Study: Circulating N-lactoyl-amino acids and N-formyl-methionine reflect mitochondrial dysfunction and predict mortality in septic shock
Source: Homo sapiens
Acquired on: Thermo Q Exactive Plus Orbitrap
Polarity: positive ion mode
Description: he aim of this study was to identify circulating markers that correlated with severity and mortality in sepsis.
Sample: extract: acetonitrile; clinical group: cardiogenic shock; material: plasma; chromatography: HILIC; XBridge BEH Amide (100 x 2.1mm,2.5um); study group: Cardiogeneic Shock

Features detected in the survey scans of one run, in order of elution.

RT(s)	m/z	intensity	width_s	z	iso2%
373	920.463	4.5e5	7	-	-
373	797.460	4.5e5	8	2	-
373	937.003	4.1e5	6	-	-
373	638.011	4.0e5	7	-	-
373	950.960	3.7e5	10	-	-
373	908.482	3.4e5	6	-	-
373	360.946	2.8e5	29	-	-
373	169.980	2.4e5	30	-	-
373	824.968	2.2e5	23	-	-
373	766.926	1.9e5	25	-	-
373	906.970	1.5e5	7	-	-
373	128.937	1.4e5	14	-	-
374	820.919	7.6e5	18	-	-
374	604.432	4.1e5	15	2	-
374	955.903	3.8e5	9	-	-
374	469.447	3.0e5	20	-	-
375	504.888	8.4e5	5	-	-
375	520.919	7.4e5	21	-	-
375	460.923	6.6e5	12	-	-
375	627.892	5.5e5	16	-	-
375	294.938	5.0e5	17	-	-
375	639.873	4.9e5	6	-	-
375	624.929	4.0e5	18	-	-
375	463.886	3.9e5	3	-	-
375	378.920	3.8e5	5	-	-
375	564.908	3.7e5	17	-	-
375	692.853	3.0e5	8	-	-
375	482.906	2.9e5	14	-	-
375	520.943	2.9e5	10	-	-
375	459.921	2.6e5	15	-	-
377	340.882	7.9e5	5	-	-
377	356.913	7.5e5	5	-	-
377	81.045	6.2e5	6	-	-
377	400.902	5.5e5	5	-	-
377	139.098	4.4e5	5	-	-
377	123.068	4.3e5	6	-	-
377	296.918	3.9e5	3	-	-
377	163.098	3.6e5	3	-	-
377	208.938	2.8e5	15	-	-
377	392.981	1.7e5	5	-	-
377	113.029	1.2e5	8	-	-
378	463.016	6.6e5	4	-	-
378	192.074	3.5e5	4	-	-
378	370.999	2.8e5	6	-	-
378	545.018	1.7e5	4	-	-
379	171.096	6.8e5	16	-	-
379	443.013	6.4e5	4	1	-
379	464.995	5.7e5	5	-	-
379	155.043	4.9e5	5	-	-
379	739.036	4.2e5	7	1	33
379	486.977	4.1e5	5	-	-
379	441.034	3.6e5	5	-	-
379	151.048	3.2e5	4	-	-
379	244.079	2.4e5	4	-	-
379	173.128	1.9e5	4	-	-
379	152.032	1.6e5	4	-	-
379	209.073	1.6e5	10	-	-
379	396.987	1.4e5	11	-	-
379	171.090	1.3e5	15	-	-
379	779.028	1.1e5	8	-	-
379	372.995	9.7e4	6	-	-
379	247.004	9.4e4	6	-	-
379	84.261	5.4e4	5	-	-
379	436.980	4.5e4	11	-	-
380	695.072	7.3e5	7	1	41
380	176.103	6.3e5	8	1	-
380	717.054	5.3e5	7	1	32
380	353.023	4.1e5	7	1	19
380	375.005	3.1e5	8	-	-
380	239.064	2.9e5	5	-	-
380	943.187	2.0e5	5	-	-
380	162.076	1.9e5	6	-	-
380	965.169	1.7e5	5	1	73
380	106.050	1.3e5	21	-	-
380	78.765	1.3e5	6	-	-
380	684.081	1.1e5	5	-	-
380	706.063	1.1e5	5	-	-
380	367.991	9.5e4	10	-	-
380	317.046	8.5e4	5	-	-
380	271.077	6.9e4	5	-	-
380	136.076	6.1e4	23	-	-
380	144.066	5.8e4	20	-	-
380	885.575	3.3e4	5	-	-
381	189.087	6.8e5	6	-	-
381	148.060	4.9e5	7	-	-
381	346.009	3.6e5	10	1	-
381	331.054	3.2e5	5	-	-
381	285.069	3.2e5	5	-	-
381	159.113	2.2e5	11	-	-
381	133.061	1.7e5	8	-	-
381	263.088	1.4e5	7	-	-
381	120.066	1.4e5	21	-	-
381	214.032	1.4e5	6	-	-
381	217.082	1.1e5	10	-	-
381	987.150	1.1e5	5	1	101
381	219.097	9.5e4	5	-	-
381	707.063	8.5e4	6	-	-
381	124.024	8.5e4	10	-	-
381	685.082	8.4e4	5	-	-
381	142.035	8.2e4	7	-	-
